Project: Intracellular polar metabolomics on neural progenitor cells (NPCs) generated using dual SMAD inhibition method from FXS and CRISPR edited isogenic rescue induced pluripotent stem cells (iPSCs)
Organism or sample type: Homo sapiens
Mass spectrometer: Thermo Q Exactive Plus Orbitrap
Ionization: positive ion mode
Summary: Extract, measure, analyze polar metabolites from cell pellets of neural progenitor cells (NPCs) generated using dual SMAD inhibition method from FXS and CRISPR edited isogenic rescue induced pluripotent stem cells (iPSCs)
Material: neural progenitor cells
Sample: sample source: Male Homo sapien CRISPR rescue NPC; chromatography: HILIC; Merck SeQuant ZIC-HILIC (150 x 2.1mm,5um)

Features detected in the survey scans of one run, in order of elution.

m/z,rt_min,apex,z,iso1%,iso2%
123.092,5.45,1.6e5,-,-,-
145.049,5.45,1.4e5,-,-,-
152.057,5.48,7.9e5,-,-,-
156.077,5.48,6.6e5,-,-,-
84.045,5.48,3.1e5,-,-,-
342.169,5.48,3.0e5,-,-,-
374.160,5.48,1.5e5,-,-,-
436.185,5.50,7.7e5,-,-,-
607.739,5.50,4.6e5,2,63,-
85.029,5.50,3.7e5,-,-,-
315.017,5.50,3.4e5,-,-,-
409.211,5.50,2.9e5,-,-,-
199.084,5.50,2.6e5,-,-,-
755.255,5.50,2.4e5,-,-,-
81.920,5.50,2.1e5,-,-,-
286.159,5.52,3.7e5,-,-,-
81.976,5.52,1.8e5,-,-,-
312.195,5.55,5.4e5,-,-,-
119.300,5.59,5.0e5,-,-,-
242.098,5.59,3.6e5,-,-,-
206.127,5.59,2.1e5,-,-,-
953.901,5.62,4.3e5,-,-,-
451.196,5.62,4.3e5,-,-,-
79.478,5.62,4.1e5,-,-,-
261.076,5.62,3.1e5,-,-,-
81.976,5.62,2.4e5,-,-,-
79.477,5.62,1.8e5,-,-,-
221.095,5.64,5.2e5,-,-,-
237.091,5.64,3.0e5,-,-,-
740.283,5.64,2.7e5,-,-,-
396.227,5.64,2.5e5,-,-,-
97.178,5.64,1.6e5,-,-,-
488.189,5.66,3.0e5,-,-,-
506.203,5.66,2.2e5,-,-,-
285.167,5.71,7.7e5,-,-,-
91.029,5.71,2.2e5,-,-,-
81.920,5.71,1.9e5,-,-,-
206.024,5.74,8.1e5,-,-,-
517.156,5.74,6.8e5,-,-,-
198.080,5.74,5.5e5,-,-,-
